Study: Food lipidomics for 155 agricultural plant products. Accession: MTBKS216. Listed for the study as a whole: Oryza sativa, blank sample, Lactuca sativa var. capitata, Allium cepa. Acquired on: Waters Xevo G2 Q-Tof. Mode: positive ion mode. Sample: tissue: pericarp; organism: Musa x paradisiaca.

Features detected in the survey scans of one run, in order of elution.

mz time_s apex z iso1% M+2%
814.648 337 2.0e3 1 64 -
670.631 337 2.7e3 1 43 11
593.596 338 3.3e3 1 53 -
640.624 338 3.0e3 - - -
854.681 340 3.7e4 1 58 20
816.667 340 3.4e3 1 61 -
859.634 340 2.3e3 1 67 -
682.631 340 2.2e3 - - -
690.502 340 2.0e3 - - -
822.675 341 2.4e3 1 57 -
840.685 341 1.1e4 1 57 -
859.644 341 2.2e3 - - -
978.749 342 5.2e3 1 58 23
860.714 342 2.6e3 1 57 -
894.703 344 2.5e3 1 73 30
710.663 345 4.9e3 1 50 -
894.690 345 2.7e3 1 67 27
758.563 345 2.3e3 - - -
872.714 346 5.6e4 1 57 18
826.627 346 3.1e4 1 54 19
664.587 346 4.0e3 1 53 -
1058.762 346 2.0e3 - - -
814.629 347 1.8e4 1 56 -
1046.769 347 1.5e4 1 56 -
843.683 347 9.8e3 - - -
1051.725 347 4.8e3 - - -
816.650 347 3.4e3 - - -
505.460 347 2.6e3 - - -
854.686 351 2.7e4 1 61 -
684.649 352 1.8e4 1 49 13
1052.770 352 3.5e3 1 62 -
830.683 352 1.0e4 1 45 26
654.637 352 3.5e3 1 56 -
517.296 354 5.5e3 1 32 89
854.705 355 1.7e4 1 68 -
529.462 355 2.4e3 - - -
1046.783 356 2.3e3 1 69 -
869.688 356 2.2e3 - - -
874.734 357 4.5e3 1 51 -
836.698 357 3.7e3 1 61 13
861.655 357 2.6e3 - - -
856.700 357 5.4e4 1 61 18
811.623 358 7.2e3 1 52 18
810.613 358 3.3e3 - - -
397.382 358 2.5e3 - - -
868.676 358 3.4e3 - - -
840.645 359 1.7e4 1 67 19
886.724 359 4.0e3 - - -
818.684 361 2.4e4 1 61 -
1061.786 361 6.6e3 1 29 -
1065.743 361 2.6e3 - - -
383.364 361 2.5e3 - - -
690.506 361 1.9e3 - - -
828.645 363 7.7e4 1 54 -
830.677 363 5.1e4 1 47 16
519.475 365 2.2e4 1 40 7
578.543 365 1.9e3 - - -
668.654 367 1.9e4 1 50 -
698.664 367 7.9e3 1 60 -
844.699 367 3.7e3 1 66 -
871.572 368 1.4e4 1 60 25
832.700 370 6.7e4 1 59 18
1022.784 370 7.9e3 1 74 -
782.642 370 3.1e3 - - -
397.382 371 9.4e3 1 36 -
1048.805 371 4.5e3 1 62 25
837.651 371 3.3e3 1 81 80
837.657 372 3.5e3 1 76 75
401.289 372 3.4e3 - - -
884.720 372 2.2e3 1 57 -
854.661 375 1.2e4 1 50 27
858.715 375 7.9e3 1 54 14
1074.803 375 7.7e3 1 62 25
692.620 375 2.0e3 - - -
1080.767 377 2.0e3 1 49 -
842.662 377 3.0e4 1 54 19
871.696 377 3.7e3 - - -
864.643 377 1.9e3 1 41 -
870.695 379 5.7e3 - - -
1030.793 379 2.3e3 1 41 -
553.439 381 2.9e3 1 40 -
682.669 382 9.5e3 1 50 13
712.682 382 4.5e3 1 66 -
739.479 382 2.0e3 - - -
898.688 382 3.8e3 - - -
747.606 382 1.9e3 - - -
648.607 383 9.2e3 1 49 13
552.430 383 2.1e3 - - -
737.476 383 2.5e3 - - -
871.703 383 2.1e3 1 32 -
899.702 383 2.3e3 - - -
1024.801 384 1.2e4 1 62 26
718.614 385 2.5e3 1 71 -
839.652 386 6.5e3 1 46 14
701.587 386 2.4e3 1 44 -
784.660 387 2.6e3 1 72 -
838.646 388 3.6e3 - - -
846.715 389 3.3e3 1 57 26
868.672 390 2.0e3 - - -
859.715 390 3.0e3 - - -
706.628 391 2.2e3 - - -
856.676 391 2.5e4 1 57 -
858.699 391 8.7e3 - - -
749.622 391 7.1e3 1 59 -
694.633 393 4.2e3 1 34 -
1050.818 394 1.9e3 1 58 23
697.688 396 3.0e3 - - -
696.684 397 6.7e3 - - -
1000.803 397 3.4e3 1 69 35
884.713 398 2.4e3 - - -
860.731 398 9.4e3 1 50 16
698.643 401 4.7e3 - - -
739.669 401 3.3e3 1 69 -
407.365 401 1.9e3 - - -
749.623 402 5.0e3 - - -
425.378 402 3.1e3 - - -
720.635 405 1.4e4 1 51 16
703.603 405 1.2e4 1 46 15
762.671 405 4.2e3 1 38 27
761.655 405 3.2e3 - - -
725.588 405 1.9e3 - - -
421.382 406 5.4e3 1 30 -
761.650 406 2.8e3 - - -
701.624 407 1.0e4 1 69 -
778.702 407 2.5e3 - - -
870.692 407 6.3e3 1 50 -
736.658 407 6.5e3 1 50 21
708.649 407 5.0e3 1 44 14
1052.833 408 3.0e3 1 76 21
666.622 409 2.6e3 - - -
742.703 409 1.9e3 1 42 -
665.618 410 5.9e3 - - -
409.382 410 4.2e3 - - -
700.658 410 5.3e3 - - -
663.603 410 2.6e3 1 46 -
926.721 410 2.3e3 - - -
701.657 411 3.3e3 - - -
663.609 412 2.3e3 - - -
750.596 413 2.4e3 - - -
588.534 413 2.7e3 - - -
588.541 414 2.5e3 - - -
296.258 414 4.8e3 1 23 -
574.556 414 4.7e3 1 44 -
557.528 414 2.6e3 - - -
864.631 414 4.3e3 1 61 34
391.284 415 2.1e3 - - -
735.680 417 3.0e3 - - -
510.524 417 1.9e3 - - -
734.670 419 3.3e3 - - -
734.663 419 3.0e3 - - -
884.708 420 4.1e3 - - -
679.604 422 1.7e4 1 50 13
722.663 422 1.3e4 1 47 -
885.711 422 2.7e3 - - -
696.628 422 2.2e3 - - -
737.650 422 2.2e3 - - -
766.650 423 7.8e3 1 65 -
423.361 423 2.5e3 1 30 -
855.522 423 2.4e3 1 77 -
738.658 423 2.2e3 - - -
677.622 424 2.6e4 1 55 -
421.382 424 1.7e4 1 36 11
712.656 424 3.9e3 1 35 -
738.669 424 3.7e3 - - -
748.614 424 2.8e3 - - -
705.619 425 6.0e3 1 50 12
510.524 425 1.9e3 - - -
703.638 426 6.4e3 1 62 -
888.764 426 2.5e3 1 49 -
602.551 426 6.0e3 1 37 -
812.655 426 2.7e3 1 41 -
493.497 426 2.5e3 1 43 -
778.621 426 2.0e3 1 62 -
638.586 427 2.4e3 - - -
585.521 427 2.3e3 1 54 -
778.628 427 2.0e3 1 64 -
768.663 429 2.9e4 1 51 15
859.536 429 9.1e3 1 57 15
751.635 429 6.9e3 1 41 -
750.628 430 8.2e3 - - -
857.535 430 7.8e3 1 70 -
890.723 431 9.3e4 1 62 22
932.762 431 8.3e3 1 49 12
931.750 431 7.6e3 - - -
895.684 431 3.6e3 1 64 -
749.621 431 3.0e3 - - -
918.755 431 2.3e3 - - -
852.708 433 4.8e3 1 35 -
298.272 433 3.1e3 - - -
576.570 433 2.6e3 1 50 -
425.378 436 6.7e3 1 34 -
736.680 436 6.3e3 1 58 19
722.643 436 4.4e3 1 60 -
840.707 436 1.0e4 1 61 18
761.622 438 2.5e3 - - -
778.625 438 5.0e3 1 60 -
866.723 440 4.7e3 - - -
757.646 440 2.1e3 - - -
867.728 441 3.0e3 - - -
763.717 442 2.3e3 1 56 -
657.592 443 6.4e3 - - -
599.540 443 6.3e3 1 39 -
658.605 443 6.0e3 1 27 -
644.594 443 2.1e3 1 47 -
686.610 443 2.0e3 1 43 -
616.565 443 2.9e4 1 45 13
614.589 445 2.8e3 1 57 -
1008.824 446 3.4e3 1 62 -
892.739 447 1.3e5 1 62 22
934.776 447 1.2e4 1 46 14
933.767 447 1.0e4 - - -
897.696 447 4.2e3 1 72 19
920.770 447 4.0e3 1 58 -
906.752 447 2.6e3 1 59 -
913.668 447 2.1e3 1 40 -
854.723 449 1.2e4 - - -
750.698 449 4.3e3 1 54 18
856.730 450 2.8e3 - - -
705.646 451 9.9e3 1 44 51
421.384 451 3.6e3 1 31 -
704.633 452 6.9e3 - - -
698.610 452 2.8e3 - - -
918.764 452 2.5e3 - - -
842.727 452 1.2e4 1 56 17
630.583 455 9.8e4 1 47 -
613.556 455 3.1e4 1 45 11
671.608 455 2.0e4 - - -
672.621 455 1.7e4 1 38 -
1243.137 455 1.1e4 - - -
658.616 455 5.4e3 1 43 -
1245.151 455 4.4e3 - - -
746.668 455 3.0e3 - - -
644.598 455 3.0e3 1 37 -
536.438 457 1.5e4 1 49 11
701.625 457 1.9e3 - - -
425.377 458 4.7e3 1 35 -
654.619 458 3.8e3 1 38 -
873.697 459 5.3e3 1 61 -
938.791 459 2.2e3 1 92 49
868.740 461 2.2e5 1 60 21
910.776 461 1.6e4 1 44 13
909.768 461 1.6e4 - - -
439.394 461 9.4e3 1 37 -
984.824 461 3.4e3 - - -
894.754 463 7.5e4 1 65 30
421.384 463 6.9e3 1 33 -
935.779 463 6.4e3 - - -
936.787 463 6.1e3 - - -
736.658 463 6.1e3 - - -
937.804 463 2.7e3 - - -
946.757 463 2.2e3 - - -
899.720 463 1.9e3 - - -
719.628 463 1.9e3 - - -
856.739 465 1.1e4 1 65 15
656.598 465 7.9e3 1 35 -
806.657 466 2.0e3 1 82 -
818.722 467 6.4e3 1 58 -
880.716 468 5.5e4 1 69 -
921.749 468 1.2e4 1 83 -
863.689 468 6.0e3 - - -
920.769 468 4.3e3 - - -
197.081 468 3.7e3 - - -
971.592 468 3.4e3 - - -
706.648 469 1.3e4 1 38 -
665.678 469 7.9e3 1 51 11
766.649 470 2.3e5 1 61 19
855.520 470 1.5e4 1 56 100
844.739 470 9.1e3 - - -
750.624 470 5.5e3 - - -
771.604 470 4.1e3 1 49 -
685.625 470 2.8e3 1 63 -
846.749 470 2.4e3 - - -
627.570 470 2.0e3 - - -
644.598 472 1.5e4 1 46 8
807.673 472 2.8e3 - - -
942.804 472 2.1e3 - - -
734.643 473 6.7e3 - - -
437.379 473 5.4e3 - - -
776.685 473 3.1e3 - - -
775.672 473 2.2e3 - - -
870.752 477 3.1e5 1 59 20
912.791 477 2.4e4 - - -
911.782 477 2.1e4 - - -
986.839 477 5.7e3 - - -
876.712 477 4.1e3 - - -
884.767 477 4.0e3 1 51 -
1000.848 477 3.2e3 - - -
914.798 477 2.4e3 - - -
926.793 477 2.3e3 - - -
896.769 478 2.5e4 1 73 -
832.739 479 6.1e3 - - -
944.827 479 4.4e3 - - -
948.773 479 3.5e3 1 38 -
937.794 479 1.9e3 - - -
1390.261 481 6.6e3 1 73 -
754.700 481 4.4e3 - - -
858.754 481 3.9e3 - - -
712.657 481 2.4e3 1 54 -
1412.246 481 2.3e3 - - -
439.393 482 3.2e4 1 34 6
421.382 482 2.6e4 1 39 4
753.686 482 2.4e3 - - -
658.611 484 6.1e4 1 48 11
641.586 484 1.4e4 1 41 -
699.637 484 1.3e4 - - -
700.650 484 1.1e4 - - -
820.735 484 4.3e3 1 51 -
686.644 484 3.5e3 - - -
782.720 484 2.5e3 1 33 -
922.785 486 3.2e3 - - -
724.688 487 2.7e3 1 19 -
682.649 489 5.1e4 1 50 16
409.383 489 9.0e3 1 38 -
884.770 489 6.3e3 - - -
771.522 489 5.5e3 1 50 104
665.620 489 3.0e3 1 60 17
177.165 489 2.3e3 - - -
888.792 491 9.6e3 1 45 -
708.664 491 6.5e3 1 41 -
966.829 491 2.9e3 1 79 38
846.753 492 1.0e5 1 63 21
887.781 492 9.5e3 - - -
851.702 492 3.6e3 1 58 -
872.769 493 8.6e4 1 61 22
913.797 493 6.4e3 - - -
877.725 493 2.4e3 1 53 -
914.808 494 7.9e3 1 42 -
942.804 494 1.9e3 1 67 -
437.377 495 1.6e4 1 30 -
693.619 495 1.4e4 1 43 10
693.711 495 5.7e3 1 45 14
900.801 495 3.2e3 - - -
751.669 495 2.7e3 - - -
834.754 497 4.6e3 1 60 22
720.633 497 3.6e3 - - -
796.731 499 3.4e3 1 64 23
672.628 499 3.0e3 - - -
940.820 501 2.6e3 1 54 -
939.816 501 2.5e3 - - -
898.784 502 2.9e4 1 63 22
670.649 502 2.8e4 1 46 -
341.320 502 5.2e3 - - -
358.345 502 4.6e3 1 25 -
395.367 503 9.8e3 - - -
673.590 503 9.8e3 1 53 -
822.753 503 3.5e3 - - -
676.598 503 2.0e3 - - -
767.672 503 1.9e3 1 50 -
762.711 505 3.3e4 1 59 16
690.617 505 2.8e4 1 51 13
545.509 505 1.6e4 1 35 -
860.764 505 5.2e3 - - -
861.780 505 3.4e3 - - -
804.753 505 2.8e3 - - -
409.383 505 2.6e3 - - -
803.731 505 2.2e3 - - -
886.785 506 3.6e3 1 40 -
854.725 508 2.3e3 1 40 -
848.769 509 7.7e4 1 59 18
889.793 509 6.0e3 - - -
891.810 509 3.1e3 - - -
439.393 510 8.7e3 1 35 -
421.383 510 7.8e3 1 30 -
924.801 511 1.1e4 1 69 25
810.754 511 3.1e3 1 48 -
745.647 511 2.2e3 1 44 -
608.635 511 2.0e3 - - -
686.645 514 4.7e3 - - -
684.662 516 4.8e3 1 46 -
746.673 516 4.6e3 - - -
285.257 516 4.0e3 - - -
704.632 518 1.7e5 1 56 16
409.382 518 1.3e5 1 34 5
687.606 518 2.6e4 1 55 15
874.784 518 2.2e4 1 61 21
1391.229 518 8.0e3 - - -
710.678 518 5.5e3 1 60 -
709.586 518 5.1e3 1 43 -
1393.241 518 4.1e3 - - -
205.195 518 3.5e3 - - -
1397.206 518 2.4e3 1 47 -
745.664 518 2.3e3 - - -
189.164 518 2.1e3 - - -
900.799 519 1.1e4 1 59 25
437.375 522 4.2e3 - - -
862.787 522 3.4e3 1 56 -
722.649 522 2.9e3 - - -
692.632 523 6.5e4 1 55 15
675.605 523 4.0e4 1 49 12
395.366 523 3.2e4 1 31 7
1367.233 523 5.7e3 1 120 66
697.589 523 2.4e3 - - -
678.616 525 6.8e3 1 53 -
383.366 525 3.9e3 - - -
824.769 525 3.8e3 1 35 17
825.762 525 2.2e3 1 29 -
423.398 528 1.4e5 1 36 6
926.816 528 1.2e4 1 58 18
1420.271 528 7.8e3 - - -
850.785 528 7.7e3 1 56 15
